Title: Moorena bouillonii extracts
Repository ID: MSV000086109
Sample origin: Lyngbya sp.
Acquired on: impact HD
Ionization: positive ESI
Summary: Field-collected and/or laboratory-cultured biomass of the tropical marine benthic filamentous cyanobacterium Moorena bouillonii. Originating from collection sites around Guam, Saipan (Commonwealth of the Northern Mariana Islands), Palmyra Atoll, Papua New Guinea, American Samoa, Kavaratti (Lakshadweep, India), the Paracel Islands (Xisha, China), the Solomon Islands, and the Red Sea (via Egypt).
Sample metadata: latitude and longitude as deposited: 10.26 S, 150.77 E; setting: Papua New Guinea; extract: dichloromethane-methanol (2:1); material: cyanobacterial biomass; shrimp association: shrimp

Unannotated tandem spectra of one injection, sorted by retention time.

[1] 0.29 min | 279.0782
vs (70-100%): 124.061
s (30-70%): 108.016, 155.989, 204.026
m (10-30%): 92.019, 186.013, 213.096, 279.078
w (0-10%): 93.025, 95.030, 109.019, 110.032, 122.044, 123.052, 125.046, 125.064, 205.028, 206.023

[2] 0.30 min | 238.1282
vs (70-100%): 164.085
s (30-70%): 149.060
m (10-30%): 121.038, 132.055, 133.039, 133.064, 135.056, 137.035
w (0-10%): 105.042, 108.028, 109.036, 123.054, 134.037, 150.064, 151.052, 161.037, 165.070, 165.088

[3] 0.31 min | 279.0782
vs (70-100%): 124.061
s (30-70%): 108.016, 155.989, 204.025
m (10-30%): 92.019, 186.013, 213.096, 277.101, 279.078
w (0-10%): 95.030, 109.019, 110.032, 122.045, 123.052, 125.046, 125.063, 156.992, 205.028

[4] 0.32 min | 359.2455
vs (70-100%): 86.065
s (30-70%): 100.083
m (10-30%): 95.056, 123.055, 140.082, 169.100, 186.129, 214.126, 246.156
w (0-10%): 105.041, 109.037, 109.074, 128.117, 143.063, 163.052, 165.026, 169.078, 177.068

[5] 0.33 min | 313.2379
vs (70-100%): 100.083
m (10-30%): 163.051, 177.068
w (0-10%): 85.056, 91.023, 101.086, 105.041, 119.058, 137.072, 200.109, 226.082, 252.145

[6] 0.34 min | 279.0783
vs (70-100%): 277.101
s (30-70%): 105.041, 124.061
m (10-30%): 92.019, 108.016, 155.989, 204.026, 277.158
w (0-10%): 95.031, 125.064, 145.078, 164.048, 183.016, 185.030, 186.014, 213.096, 261.067, 277.003

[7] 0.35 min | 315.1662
vs (70-100%): 163.051
s (30-70%): 100.083
m (10-30%): 105.041, 177.067
w (0-10%): 95.054, 117.043, 119.059, 133.075, 140.047, 147.094, 154.001, 157.077, 164.054, 179.085, 207.082, 209.097, 241.117, 286.060

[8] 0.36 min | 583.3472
vs (70-100%): 99.015
s (30-70%): 134.072, 159.094, 355.217
m (10-30%): 107.057, 111.016, 125.033, 143.047, 145.077, 147.055, 161.072, 163.091, 189.072, 207.084, 225.096, 243.122, 347.222, 356.220

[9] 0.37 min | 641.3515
vs (70-100%): 579.349
s (30-70%): 580.352, 597.360
m (10-30%): 395.196, 404.248, 598.366, 641.351
w (0-10%): 155.095, 161.038, 169.112, 274.132, 396.202, 405.253, 413.209, 577.338, 581.351

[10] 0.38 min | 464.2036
vs (70-100%): 100.082, 196.024, 214.036
s (30-70%): 224.057
m (10-30%): 125.071, 170.006, 178.013, 197.027, 215.039, 242.069, 293.044, 461.245
w (0-10%): 101.085, 165.030, 188.017, 225.061, 251.111, 325.071

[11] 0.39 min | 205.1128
vs (70-100%): 121.062
m (10-30%): 134.071
w (0-10%): 79.022, 91.024, 105.042, 106.037, 107.044, 115.026, 120.054, 122.066, 132.057, 135.078, 146.073, 148.091, 162.069

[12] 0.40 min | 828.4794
vs (70-100%): 488.273, 601.358
s (30-70%): 164.085, 210.095, 325.166, 363.223, 391.215, 460.276, 602.361
m (10-30%): 289.142, 292.143, 307.156, 410.264, 461.282, 489.273, 504.302, 573.364, 828.477

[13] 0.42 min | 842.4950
vs (70-100%): 502.288, 615.374
s (30-70%): 164.085, 210.095, 307.156, 325.166, 377.236, 405.232, 474.292, 616.378
m (10-30%): 289.143, 306.160, 406.234, 475.294, 503.291, 518.320, 589.359, 842.494

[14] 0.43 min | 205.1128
vs (70-100%): 121.062
m (10-30%): 106.036, 120.054, 134.072
w (0-10%): 79.021, 91.024, 103.025, 105.041, 107.043, 115.027, 119.059, 122.034, 122.067, 131.059, 132.058, 135.079, 148.089, 185.024

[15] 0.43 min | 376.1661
vs (70-100%): 316.140
s (30-70%): 164.049, 177.068, 294.158, 376.164
m (10-30%): 100.084, 105.041, 131.061, 135.056, 136.051, 145.078, 163.050, 207.080, 231.098, 252.145, 317.145, 331.119
w (0-10%): 109.074

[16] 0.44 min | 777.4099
vs (70-100%): 164.085, 473.223
s (30-70%): 487.240
m (10-30%): 88.045, 165.088, 210.095, 277.179, 340.145, 358.155, 376.216, 413.205, 455.214, 474.226, 777.412
w (0-10%): 236.078, 263.163, 305.176, 488.243

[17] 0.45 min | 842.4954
vs (70-100%): 502.288, 615.375
s (30-70%): 164.085, 289.142, 307.155, 325.165, 377.236, 405.232, 474.292, 616.377
m (10-30%): 210.095, 306.159, 406.237, 424.277, 475.295, 503.291, 518.319, 842.492

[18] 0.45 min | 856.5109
vs (70-100%): 178.102, 391.253, 629.391
s (30-70%): 419.248, 532.337, 630.394
m (10-30%): 210.095, 325.166, 392.256, 406.265, 420.251, 533.340, 603.374, 856.511
w (0-10%): 179.105, 293.175, 320.175, 631.394

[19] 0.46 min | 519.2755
vs (70-100%): 519.275
m (10-30%): 315.130, 359.159
w (0-10%): 157.078, 161.074, 164.084, 183.079, 201.088, 227.109, 228.114, 245.121, 271.138, 272.142, 316.134, 360.162, 403.188, 404.191, 517.302

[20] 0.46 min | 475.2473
vs (70-100%): 475.247
m (10-30%): 227.109, 315.131, 359.159
w (0-10%): 126.066, 183.080, 201.092, 228.113, 245.121, 271.103, 272.106, 315.166, 316.134, 316.167, 360.164, 427.144, 473.181, 473.251

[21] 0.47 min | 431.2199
vs (70-100%): 431.220
m (10-30%): 271.102, 271.138, 315.130
w (0-10%): 105.041, 123.056, 137.035, 178.101, 183.079, 201.093, 259.093, 272.105, 272.143, 293.045, 316.136, 317.158, 389.163, 429.219

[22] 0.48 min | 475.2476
vs (70-100%): 475.248
m (10-30%): 227.109, 315.131, 359.159
w (0-10%): 121.038, 183.080, 201.091, 228.114, 245.120, 271.103, 308.166, 315.165, 316.135, 360.160, 427.143, 437.247, 473.187, 473.243

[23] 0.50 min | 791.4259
vs (70-100%): 164.085, 487.240
s (30-70%): 488.243
m (10-30%): 88.044, 165.089, 224.112, 250.093, 277.179, 305.175, 354.162, 372.173, 376.215, 469.230, 791.423
w (0-10%): 176.050, 178.103, 222.097, 420.245

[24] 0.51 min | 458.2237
vs (70-100%): 308.163, 458.223
m (10-30%): 140.991, 155.097, 173.021, 214.037, 309.167, 310.161, 426.197
w (0-10%): 155.009, 189.999, 196.024, 272.185, 309.077, 311.163, 379.238, 427.198, 428.194

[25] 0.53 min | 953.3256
vs (70-100%): 100.083
s (30-70%): 953.326
m (10-30%): 917.348, 918.350, 919.347
w (0-10%): 85.057, 101.086, 196.024, 200.019, 214.036, 345.229, 516.235, 920.349

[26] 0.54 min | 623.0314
vs (70-100%): 540.004, 621.346, 623.032
s (30-70%): 477.986
m (10-30%): 393.964, 413.970, 415.966, 455.982, 475.989, 558.015
w (0-10%): 289.932, 331.944, 351.951, 403.188, 438.104, 457.978, 478.980, 541.008

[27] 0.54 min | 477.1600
vs (70-100%): 100.083, 200.019
s (30-70%): 182.007, 196.024
m (10-30%): 201.022, 214.036
w (0-10%): 101.086, 107.057, 135.997, 155.989, 163.994, 171.986, 174.001, 183.010, 189.997, 197.027, 202.017, 215.039

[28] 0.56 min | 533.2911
vs (70-100%): 533.291
m (10-30%): 293.045, 373.176
w (0-10%): 183.079, 227.109, 241.126, 242.129, 263.159, 271.103, 285.155, 294.048, 315.131, 316.135, 329.146, 359.159, 360.161, 374.179, 417.203

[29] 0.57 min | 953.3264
vs (70-100%): 100.083
s (30-70%): 953.327
m (10-30%): 214.036, 917.347, 918.352, 919.349
w (0-10%): 85.058, 101.086, 196.024, 200.018, 210.041, 345.229, 516.235, 533.235, 538.218, 893.317, 895.319, 920.351

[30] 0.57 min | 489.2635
vs (70-100%): 489.263
m (10-30%): 315.130, 373.175
w (0-10%): 100.083, 183.080, 197.096, 201.091, 241.126, 242.130, 259.138, 271.101, 316.135, 329.147, 329.182, 330.151, 374.178, 424.090, 428.271

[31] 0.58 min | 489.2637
vs (70-100%): 489.264
m (10-30%): 241.126, 315.130, 373.175
w (0-10%): 100.083, 183.079, 197.096, 201.091, 242.128, 259.136, 271.102, 271.137, 316.135, 329.147, 329.182, 330.152, 374.178, 428.271

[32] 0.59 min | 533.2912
vs (70-100%): 533.290
m (10-30%): 293.045
w (0-10%): 227.109, 241.126, 263.159, 264.163, 271.102, 285.154, 294.047, 315.131, 316.133, 329.146, 359.160, 360.163, 373.177, 374.177, 417.203, 418.203

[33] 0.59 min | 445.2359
vs (70-100%): 445.236
m (10-30%): 271.102, 285.154, 329.147
w (0-10%): 105.042, 186.129, 197.097, 200.020, 215.109, 227.109, 243.103, 272.106, 286.160, 299.171, 330.150, 388.280, 408.137, 417.204

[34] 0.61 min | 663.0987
vs (70-100%): 438.106, 627.121
s (30-70%): 440.104, 629.119
m (10-30%): 439.109, 628.124, 663.098
w (0-10%): 211.981, 250.037, 366.046, 400.053, 402.050, 402.128, 441.107, 567.099, 569.096, 630.122, 631.118

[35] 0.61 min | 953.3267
vs (70-100%): 210.041, 953.326
s (30-70%): 228.053, 917.347
m (10-30%): 86.065, 156.079, 214.036, 313.202, 331.213, 502.219, 690.283, 918.352, 919.348
w (0-10%): 189.997, 196.023, 211.044, 389.131, 920.348

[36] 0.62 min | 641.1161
vs (70-100%): 210.041
s (30-70%): 189.997, 200.019, 214.036, 228.053
m (10-30%): 171.985, 182.007, 196.024, 211.044
w (0-10%): 107.057, 153.973, 155.988, 174.001, 178.011, 207.016, 215.039, 229.056, 414.049

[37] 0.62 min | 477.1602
vs (70-100%): 214.036
s (30-70%): 189.998, 196.024, 210.041
m (10-30%): 86.065, 140.082, 155.989, 171.985, 178.011, 182.007, 200.019, 215.038, 228.053, 389.130
w (0-10%): 174.001, 197.027, 211.044, 357.102

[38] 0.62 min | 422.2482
vs (70-100%): 100.083, 114.100
s (30-70%): 86.065, 422.247
m (10-30%): 177.069, 207.081
w (0-10%): 101.085, 107.057, 115.104, 121.039, 135.056, 146.095, 149.071, 160.109, 163.050, 178.069, 200.018, 420.227

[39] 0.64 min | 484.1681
vs (70-100%): 100.083, 214.036
s (30-70%): 196.024, 210.041
m (10-30%): 155.989, 178.012, 182.007, 200.019, 215.039, 228.053
w (0-10%): 101.086, 107.057, 150.014, 171.985, 174.001, 197.027, 211.044, 216.034

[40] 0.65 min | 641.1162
vs (70-100%): 210.041
s (30-70%): 182.007, 189.998, 200.019, 214.036, 228.053
m (10-30%): 171.985, 196.024, 211.043, 418.160, 452.120
w (0-10%): 107.057, 178.012, 201.022, 207.016, 215.039, 229.056, 454.116

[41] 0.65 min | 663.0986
vs (70-100%): 438.106, 627.120
s (30-70%): 440.104, 629.117
m (10-30%): 439.110, 628.124, 663.098
w (0-10%): 207.082, 211.981, 239.109, 250.037, 400.053, 402.128, 441.105, 567.096, 569.094, 597.111, 630.121

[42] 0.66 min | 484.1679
vs (70-100%): 100.083, 214.036
s (30-70%): 196.024, 210.041
m (10-30%): 155.988, 178.011, 182.007, 200.019, 215.039, 228.052
w (0-10%): 101.086, 107.057, 150.014, 171.985, 174.001, 197.027, 211.044, 216.033

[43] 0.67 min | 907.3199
vs (70-100%): 100.083
s (30-70%): 907.319
m (10-30%): 210.040, 228.052, 871.341, 872.345, 873.341
w (0-10%): 101.086, 196.025, 211.043, 214.036, 229.054, 267.193, 456.211, 644.275, 680.260, 874.343

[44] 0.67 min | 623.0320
vs (70-100%): 540.004, 623.031
s (30-70%): 477.985
m (10-30%): 331.944, 393.963, 413.971, 415.967, 455.983, 475.990, 558.015
w (0-10%): 196.023, 214.036, 224.057, 242.070, 289.931, 351.952, 457.979, 541.005

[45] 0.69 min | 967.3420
vs (70-100%): 100.083
s (30-70%): 967.341
m (10-30%): 210.041, 228.053, 931.364, 932.367, 933.362
w (0-10%): 101.086, 196.024, 211.043, 214.036, 327.218, 345.229, 516.235, 704.299, 934.365

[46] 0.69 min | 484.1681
vs (70-100%): 100.083, 214.036
s (30-70%): 196.024, 200.019, 210.040
m (10-30%): 155.989, 178.012, 182.007, 215.039, 228.053
w (0-10%): 101.086, 107.057, 150.014, 171.985, 174.001, 189.997, 197.026, 211.043

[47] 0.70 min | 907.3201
vs (70-100%): 100.083
s (30-70%): 907.320
m (10-30%): 210.041, 228.053, 871.342, 872.346, 873.344
w (0-10%): 85.057, 101.086, 211.043, 214.036, 229.055, 267.193, 456.211, 463.274, 464.275, 644.277, 874.346

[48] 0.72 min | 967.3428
vs (70-100%): 100.083
s (30-70%): 931.364, 967.342
m (10-30%): 210.041, 228.053, 932.368, 933.363
w (0-10%): 101.086, 170.097, 196.024, 214.036, 224.058, 242.069, 327.219, 345.229, 516.235, 704.300, 934.367

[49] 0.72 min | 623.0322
vs (70-100%): 540.003, 623.031
m (10-30%): 393.964, 413.971, 415.966, 455.982, 475.990, 477.985, 558.013
w (0-10%): 289.931, 331.944, 351.951, 353.946, 457.981, 541.007, 559.323

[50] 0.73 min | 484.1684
vs (70-100%): 100.083, 214.036
s (30-70%): 196.024, 200.018, 210.040
m (10-30%): 171.986, 178.011, 182.007, 189.998, 215.039, 228.053
w (0-10%): 101.086, 140.083, 155.988, 211.044, 224.056, 444.097, 445.100

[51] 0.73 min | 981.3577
vs (70-100%): 114.100
s (30-70%): 981.357
m (10-30%): 945.381
w (0-10%): 100.083, 115.104, 144.078, 210.041, 214.035, 228.053, 359.245, 530.248, 946.383, 947.378, 948.380

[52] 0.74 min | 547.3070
vs (70-100%): 547.307
m (10-30%): 373.176
w (0-10%): 197.096, 241.126, 255.143, 259.137, 271.104, 293.045, 299.171, 307.060, 308.059, 315.131, 325.072, 329.148, 374.180, 387.191, 431.220, 515.228

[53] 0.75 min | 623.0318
vs (70-100%): 540.004, 623.032
s (30-70%): 477.985
m (10-30%): 393.964, 413.971, 415.967, 455.982, 475.990, 558.015
w (0-10%): 289.931, 331.944, 351.952, 353.947, 457.978, 541.006, 559.323

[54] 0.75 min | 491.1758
vs (70-100%): 114.100, 214.036
s (30-70%): 196.024, 210.041
m (10-30%): 100.083, 178.012, 200.019, 215.039, 228.052
w (0-10%): 107.057, 115.103, 150.014, 155.989, 174.001, 182.007, 197.027, 211.044, 224.058

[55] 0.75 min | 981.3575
vs (70-100%): 114.100
s (30-70%): 100.083, 981.358
m (10-30%): 210.041, 945.380, 946.385, 947.377
w (0-10%): 101.087, 115.104, 144.078, 196.024, 214.036, 224.058, 228.053, 242.070, 359.246, 530.248, 948.381

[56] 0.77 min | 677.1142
vs (70-100%): 452.122, 641.137
s (30-70%): 454.120, 642.140, 643.134
m (10-30%): 453.126, 677.113
w (0-10%): 211.982, 264.053, 380.062, 400.053, 402.050, 416.144, 455.123, 581.114, 583.110, 644.137, 645.135

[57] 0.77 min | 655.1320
vs (70-100%): 196.024, 214.036, 224.057
s (30-70%): 189.998, 242.069
m (10-30%): 170.006, 171.985, 188.018, 225.060
w (0-10%): 107.057, 153.973, 178.012, 197.027, 207.016, 215.039, 243.072, 358.079, 414.047

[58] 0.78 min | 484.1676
vs (70-100%): 196.024, 214.036
s (30-70%): 224.058
m (10-30%): 86.065, 170.006, 171.985, 178.011, 189.998, 215.039, 242.070
w (0-10%): 107.057, 140.083, 188.018, 197.027, 216.032, 225.060, 357.103, 389.130

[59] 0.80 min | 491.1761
vs (70-100%): 100.083, 196.024, 214.036
s (30-70%): 224.057
m (10-30%): 170.006, 178.012, 215.039, 242.069
w (0-10%): 101.086, 107.057, 150.014, 171.986, 188.018, 189.998, 197.027, 198.020, 216.033, 225.060

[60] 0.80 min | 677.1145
vs (70-100%): 452.122, 641.137
s (30-70%): 454.120, 643.134, 677.114
m (10-30%): 453.126, 642.140
w (0-10%): 211.981, 264.053, 380.062, 400.053, 416.146, 455.124, 581.113, 582.116, 583.111, 644.138, 645.136
